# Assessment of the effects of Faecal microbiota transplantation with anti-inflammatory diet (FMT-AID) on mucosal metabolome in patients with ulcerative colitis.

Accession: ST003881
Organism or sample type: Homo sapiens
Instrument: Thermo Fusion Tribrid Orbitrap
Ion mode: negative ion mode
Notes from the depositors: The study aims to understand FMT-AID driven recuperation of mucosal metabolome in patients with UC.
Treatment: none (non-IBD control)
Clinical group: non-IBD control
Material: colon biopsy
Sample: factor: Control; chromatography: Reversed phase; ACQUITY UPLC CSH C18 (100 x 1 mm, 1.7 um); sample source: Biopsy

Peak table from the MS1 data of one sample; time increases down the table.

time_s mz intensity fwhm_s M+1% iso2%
223 260.0236 1.3e4 27 - -
223 90.9972 1.2e4 12 - -
223 104.0207 1.2e4 34 - -
223 440.8891 1.1e4 34 - -
223 191.0561 1.0e4 12 - -
223 384.9356 9.6e3 21 - -
223 328.9039 7.7e3 30 - -
223 112.0038 7.6e3 74 - -
223 286.9085 7.5e3 57 - -
223 169.0506 6.7e3 66 - -
223 127.0035 6.5e3 28 - -
223 224.9994 6.1e3 11 - -
224 266.0897 6.8e4 11 - -
224 411.0122 4.0e4 9 - -
224 378.0979 3.9e4 9 - -
224 123.0086 3.7e4 373 - -
224 313.0924 3.1e4 11 - -
224 379.0567 2.1e4 41 - -
224 384.0329 1.7e4 20 - -
224 380.0827 1.6e4 7 - -
224 478.9995 1.3e4 7 - -
224 259.1302 8.4e3 23 - -
224 174.9515 7.8e3 14 - -
224 139.0035 6.4e3 11 - -
224 202.0721 6.2e3 27 - -
224 201.1245 5.5e3 20 - -
226 325.0726 5.4e4 11 - -
226 356.1213 5.1e4 11 - -
226 91.0131 3.4e4 25 - -
226 342.1056 2.3e4 11 - -
226 347.0399 1.4e4 20 - -
226 160.0614 1.2e4 9 - -
226 716.2259 8.6e3 28 - -
228 384.0985 9.1e4 9 19 -
228 534.1706 6.5e4 9 22 -
228 317.0993 3.2e4 12 - -
228 533.0064 1.3e4 20 - -
228 160.0695 7.5e3 43 - -
228 111.0450 5.5e3 41 - -
230 267.0638 6.2e4 14 - -
230 267.0237 4.7e4 7 - -
230 453.0758 4.5e4 20 - -
230 237.0916 2.5e4 14 - -
230 544.2374 1.8e4 9 - -
230 187.1088 1.6e4 25 - -
230 610.1257 7.3e3 9 - -
230 228.9603 5.4e3 20 - -
230 418.1107 5.0e3 11 - -
232 267.0273 4.7e4 18 - -
232 387.0230 3.3e4 20 - -
232 415.0043 2.6e4 18 - -
232 267.0612 2.4e4 18 - -
232 352.0513 2.4e4 20 - -
232 652.1708 2.3e4 5 - -
232 147.0662 1.9e4 12 - -
232 406.9913 1.9e4 20 - -
232 379.0873 1.3e4 20 - -
232 351.0349 1.1e4 16 - -
232 319.0785 8.4e3 9 - -
233 182.0458 6.8e4 9 - -
233 625.1239 5.2e4 16 25 -
233 267.0805 4.1e4 18 30 -
233 267.0846 3.9e4 18 - -
233 451.1209 2.8e4 20 - -
233 687.0946 1.8e4 14 - -
233 293.0704 1.0e4 16 - -
233 401.9672 9.6e3 16 - -
233 383.0427 8.1e3 12 - -
235 135.0310 1.0e5 14 - -
235 385.0094 8.8e4 14 - -
235 365.0505 8.3e4 16 11 -
235 357.1053 6.6e4 16 15 -
235 366.9988 6.1e4 12 - -
235 313.0791 5.9e4 16 16 -
235 619.1072 5.5e4 11 22 -
235 571.1312 5.3e4 11 21 31
235 818.2469 4.6e4 9 - -
235 588.0659 4.3e4 11 25 -
235 825.2180 3.7e4 9 47 -
235 173.5380 3.5e4 7 - -
235 343.0897 2.9e4 16 - -
235 66.7682 2.7e4 16 - -
235 630.1322 2.5e4 18 - -
235 598.1503 2.2e4 11 - -
235 635.0798 2.0e4 9 - -
235 66.7688 1.6e4 16 - -
235 410.0006 1.4e4 14 - -
235 618.1906 1.3e4 14 - -
235 266.5945 1.3e4 11 - -
235 357.0434 1.2e4 14 - -
235 331.0664 1.1e4 12 - -
235 372.1161 9.0e3 7 - -
235 653.0906 8.6e3 9 - -
235 525.1835 8.5e3 9 - -
235 593.1131 7.9e3 12 - -
237 596.1711 8.9e4 9 20 -
237 267.0239 6.4e4 7 12 -
237 572.1473 6.0e4 12 22 -
237 267.0872 3.6e4 11 - -
237 318.0612 3.6e4 16 - -
237 313.0395 3.2e4 11 - -
237 614.1369 3.2e4 14 - -
237 345.0802 2.9e4 12 - -
237 283.0820 2.7e4 14 - -
237 586.1421 2.5e4 11 - -
237 267.0585 2.0e4 12 - -
237 503.1634 1.9e4 7 - -
237 380.0522 1.9e4 14 - -
237 428.0883 1.7e4 11 - -
237 611.1819 1.6e4 7 - -
237 267.1139 1.6e4 12 - -
237 349.0556 1.6e4 14 - -
237 390.0980 1.5e4 9 - -
237 656.0536 1.2e4 11 - -
237 267.0524 1.1e4 14 - -
237 400.0202 1.1e4 12 - -
237 150.0420 1.1e4 7 - -
237 381.0541 1.0e4 14 - -
237 355.0895 1.0e4 11 - -
237 267.5533 9.7e3 11 - -
237 416.9996 9.4e3 14 - -
237 380.0611 8.4e3 14 - -
237 375.0063 5.9e3 7 - -
239 350.0719 1.0e5 16 15 -
239 627.0864 6.3e4 11 22 -
239 547.1198 4.5e4 7 - -
239 461.9786 3.4e4 20 - -
239 412.0425 2.0e4 16 - -
239 427.0068 1.7e4 14 - -
239 336.0583 1.3e4 16 - -
239 267.0934 1.0e4 20 - -
239 693.1116 8.9e3 16 - -
239 740.1881 7.9e3 7 - -
240 267.1239 4.7e4 9 - -
240 325.0323 4.6e4 20 - -
240 196.9856 2.8e4 194 - -
240 479.9836 2.6e4 20 - -
240 471.0360 2.0e4 9 - -
240 520.2416 1.4e4 7 - -
240 327.0294 1.2e4 20 - -
240 501.9657 9.1e3 20 - -
240 272.9674 9.1e3 50 - -
240 212.0013 7.7e3 18 - -
240 347.0530 7.5e3 11 - -
240 306.0580 7.2e3 14 - -
240 401.0242 6.2e3 12 - -
242 447.1193 5.2e4 11 - -
242 465.0189 4.3e4 21 - -
242 160.0073 3.0e4 25 - -
242 387.0323 1.6e4 16 - -
244 251.1038 1.5e4 12 - -
244 418.0595 1.4e4 16 - -
244 426.0225 1.3e4 89 - -
244 391.9005 8.5e3 82 - -
244 194.9898 6.2e3 25 - -
246 266.0897 4.9e4 7 - -
246 213.0439 2.9e4 68 - -
246 408.1526 1.7e4 14 - -
246 211.0976 1.1e4 211 - -
246 211.0015 7.6e3 35 - -
246 240.9030 7.4e3 14 - -
248 90.9937 4.6e4 9 - -
248 207.0775 3.9e4 9 - -
248 497.1140 3.4e4 9 - -
248 91.0131 3.2e4 18 - -
248 475.1320 3.1e4 9 - -
248 414.0435 3.0e4 18 - -
248 344.0403 3.0e4 41 - -
248 275.0652 2.7e4 7 - -
248 89.0147 2.2e4 14 - -
248 190.0510 2.1e4 9 - -
248 202.0722 2.1e4 11 - -
248 319.0661 1.6e4 11 - -
248 291.8839 1.4e4 18 - -
248 302.1360 1.3e4 9 - -
248 332.0738 1.3e4 12 - -
248 226.9276 1.2e4 151 - -
248 189.0670 1.1e4 9 - -
248 258.9162 9.5e3 20 - -
248 341.1455 9.3e3 11 - -
248 305.0548 9.1e3 7 - -
248 112.9720 8.4e3 7 - -
248 150.0262 8.2e3 80 - -
248 174.9605 8.0e3 29 - -
248 270.0734 6.8e3 9 - -
248 143.9333 6.5e3 16 - -
249 303.0836 8.7e4 9 - -
249 231.0446 5.2e4 9 - -
249 257.0781 5.1e4 9 - -
249 315.0836 5.0e4 7 - -
249 320.0733 2.2e4 9 - -
249 307.8907 2.1e4 18 - -
249 293.0548 1.8e4 9 - -
249 229.8743 1.3e4 21 - -
249 209.9269 1.2e4 30 - -
249 137.0355 1.2e4 20 - -
249 376.0864 1.1e4 220 - -
249 241.8921 1.1e4 14 - -
249 434.0722 1.0e4 36 - -
249 238.9969 9.8e3 62 - -
